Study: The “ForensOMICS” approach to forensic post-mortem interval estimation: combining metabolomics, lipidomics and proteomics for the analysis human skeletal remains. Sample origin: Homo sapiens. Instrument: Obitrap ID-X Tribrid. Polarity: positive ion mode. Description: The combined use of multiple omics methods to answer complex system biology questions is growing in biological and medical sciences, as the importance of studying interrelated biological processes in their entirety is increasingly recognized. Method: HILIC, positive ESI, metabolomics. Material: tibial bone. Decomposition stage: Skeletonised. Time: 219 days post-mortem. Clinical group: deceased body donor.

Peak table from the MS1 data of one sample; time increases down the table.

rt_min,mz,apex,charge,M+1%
8.45,184.985,1.9e5,-,-
8.45,141.983,4.8e4,-,-
8.45,220.934,3.7e4,-,-
8.45,142.991,3.0e4,-,-
8.46,494.811,4.8e4,-,-
8.46,355.834,3.6e4,-,-
8.47,139.987,1.4e5,-,-
8.48,272.160,1.9e5,1,10
8.48,182.985,1.5e5,-,-
8.48,159.969,7.7e4,-,-
8.48,539.244,5.1e4,-,-
8.48,464.174,4.8e4,-,-
8.48,284.123,4.0e4,-,-
8.48,820.010,3.5e4,-,-
8.48,354.117,3.4e4,-,-
8.48,456.208,3.4e4,-,-
8.48,374.214,3.1e4,-,-
8.48,479.186,3.1e4,-,-
8.48,272.123,3.0e4,-,-
8.49,407.153,1.5e5,-,-
8.49,430.229,1.2e5,-,-
8.49,190.107,1.0e5,-,-
8.49,286.139,9.4e4,-,-
8.49,369.213,8.8e4,-,-
8.49,288.118,7.9e4,-,-
8.49,229.118,7.5e4,-,-
8.49,513.229,7.2e4,-,-
8.49,299.134,6.0e4,-,-
8.49,350.131,5.6e4,-,-
8.49,411.187,5.0e4,-,-
8.49,185.091,4.9e4,-,-
8.49,373.208,4.8e4,-,-
8.49,437.235,4.7e4,-,-
8.49,361.219,4.5e4,-,-
8.49,482.223,4.3e4,-,-
8.49,155.081,4.3e4,-,-
8.49,239.063,4.2e4,-,-
8.49,276.107,4.1e4,-,-
8.49,359.192,4.0e4,-,-
8.49,227.102,3.7e4,-,-
8.49,343.197,3.6e4,-,-
8.49,258.108,3.5e4,-,-
8.49,345.140,3.4e4,-,-
8.49,465.160,3.3e4,-,-
8.49,173.091,3.2e4,-,-
8.49,116.070,3.1e4,-,-
8.49,270.108,3.0e4,-,-
8.49,822.070,2.9e4,-,-
8.49,167.081,2.8e4,-,-
8.49,171.076,2.8e4,-,-
8.50,158.092,1.3e5,-,-
8.50,442.192,1.3e5,-,-
8.50,113.107,1.1e5,-,-
8.50,213.123,9.7e4,-,-
8.50,231.170,8.5e4,-,-
8.50,189.123,7.9e4,-,-
8.50,138.055,7.2e4,-,-
8.50,336.116,6.6e4,-,-
8.50,130.086,5.8e4,-,-
8.50,146.092,5.7e4,-,-
8.50,393.209,5.4e4,-,-
8.50,300.118,5.4e4,-,-
8.50,189.086,5.0e4,-,-
8.50,371.156,4.8e4,-,-
8.50,329.144,4.7e4,-,-
8.50,523.334,4.7e4,-,-
8.50,169.097,4.6e4,-,-
8.50,170.117,4.6e4,-,-
8.50,131.081,4.3e4,-,-
8.50,217.081,4.1e4,-,-
8.50,302.134,4.0e4,-,-
8.50,429.135,3.8e4,-,-
8.50,158.117,3.6e4,-,-
8.50,243.097,3.5e4,-,-
8.50,156.101,3.5e4,-,-
8.50,286.102,3.3e4,-,-
8.50,227.138,3.3e4,-,-
8.50,215.102,3.3e4,-,-
8.50,310.100,3.3e4,-,-
8.50,343.160,3.2e4,-,-
8.50,832.633,3.1e4,-,-
8.50,389.257,3.1e4,-,-
8.50,148.096,2.9e4,-,-
8.50,197.103,2.8e4,-,-
8.51,129.102,2.3e5,-,-
8.51,305.156,6.0e4,-,-
8.51,141.065,4.9e4,-,-
8.51,214.118,4.7e4,-,-
8.51,167.154,4.5e4,-,-
8.51,578.412,4.4e4,-,-
8.51,201.086,4.3e4,-,-
8.51,200.114,4.0e4,-,-
8.51,567.026,3.7e4,3,95
8.51,734.520,3.7e4,-,-
8.51,609.386,3.5e4,-,-
8.51,149.070,3.5e4,-,-
8.51,482.404,3.4e4,-,-
8.51,504.337,3.3e4,-,-
8.51,174.112,2.8e4,-,-
8.51,800.558,2.8e4,-,-
8.51,261.045,2.7e4,-,-
8.53,349.183,6.6e4,-,-
8.53,169.169,6.3e4,-,-
8.53,712.506,3.8e4,-,-
8.53,555.352,3.5e4,-,-
8.53,993.746,3.5e4,-,-
8.53,599.880,3.4e4,-,-
8.53,844.083,3.0e4,-,-
8.53,166.133,2.9e4,-,-
8.53,621.769,2.9e4,3,135
8.54,139.123,7.7e4,-,-
8.54,401.261,5.3e4,-,-
8.54,775.984,4.0e4,-,-
8.54,797.997,3.5e4,-,-
8.54,445.287,3.3e4,-,-
8.54,964.712,3.1e4,-,-
8.54,141.138,3.1e4,-,-
8.54,841.521,2.8e4,-,-
8.56,539.048,3.4e4,-,-
8.56,682.997,3.2e4,-,-
8.57,144.982,2.2e5,-,-
8.57,791.558,1.5e5,-,-
8.57,557.412,1.2e5,-,-
8.57,726.522,1.0e5,-,-
8.57,690.493,5.6e4,-,-
8.57,578.077,5.2e4,-,-
8.57,433.283,5.2e4,-,-
8.57,876.659,4.8e4,-,-
8.57,592.418,4.3e4,-,-
8.57,687.932,4.1e4,-,-
8.57,771.049,4.0e4,-,-
8.57,640.534,4.0e4,-,-
8.57,602.441,3.8e4,-,-
8.57,901.622,3.7e4,-,-
8.57,684.560,3.6e4,-,-
8.57,596.711,3.6e4,-,-
8.57,843.581,3.5e4,-,-
8.57,568.399,3.4e4,-,-
8.57,819.509,3.4e4,1,53
8.57,842.024,3.3e4,-,-
8.57,611.386,3.2e4,-,-
8.57,905.694,3.2e4,-,-
8.57,920.685,3.2e4,-,-
8.57,717.520,3.1e4,-,-
8.57,524.372,3.1e4,-,-
8.57,660.984,3.0e4,-,-
8.57,277.928,3.0e4,-,-
8.57,568.476,3.0e4,-,-
8.57,721.505,2.9e4,-,-
8.57,467.300,2.8e4,-,-
8.57,697.439,2.7e4,-,-
8.58,667.979,1.2e5,2,42
8.58,734.018,1.0e5,-,-
8.58,704.509,9.7e4,-,-
8.58,616.457,9.2e4,-,-
8.58,857.597,5.7e4,-,-
8.58,646.467,5.5e4,-,-
8.58,513.887,5.2e4,-,-
8.58,624.454,4.7e4,-,-
8.58,563.402,4.5e4,-,-
8.58,800.057,4.4e4,-,-
8.58,526.430,3.5e4,-,-
8.58,749.036,3.4e4,-,-
8.58,538.344,3.1e4,-,-
8.58,607.428,3.0e4,-,-
8.58,483.877,3.0e4,-,-
8.58,612.502,2.7e4,-,-
8.58,788.607,2.7e4,-,-
8.62,592.752,3.6e4,-,-
8.63,705.011,3.2e4,-,-
8.64,265.111,1.3e5,-,-
8.65,122.071,4.0e4,-,-
8.65,242.925,3.5e4,-,-
8.65,593.087,3.3e4,-,-
8.65,673.997,3.2e4,-,-
8.65,636.778,3.1e4,-,-
8.65,638.971,2.8e4,-,-
8.66,143.059,3.1e4,-,-
8.67,143.084,1.7e5,1,15
8.67,143.074,7.3e4,-,-
8.67,792.561,7.1e4,-,-
8.67,665.919,6.6e4,-,-
8.67,814.574,5.8e4,-,-
8.67,661.957,5.3e4,-,-
8.67,731.958,4.8e4,-,-
8.67,558.417,4.5e4,-,-
8.67,159.112,4.1e4,-,-
8.67,377.326,3.4e4,-,-
8.67,695.508,3.3e4,-,-
8.67,651.120,3.2e4,-,-
8.67,181.094,3.1e4,-,-
8.67,323.019,3.0e4,-,-
8.67,626.062,2.9e4,-,-
8.67,555.854,2.9e4,-,-
8.67,761.547,2.8e4,-,-
8.68,143.088,1.1e5,-,-
8.68,218.919,5.4e4,-,-
8.68,187.045,5.4e4,-,-
8.69,216.922,1.8e5,-,-
8.69,252.876,2.8e4,-,-
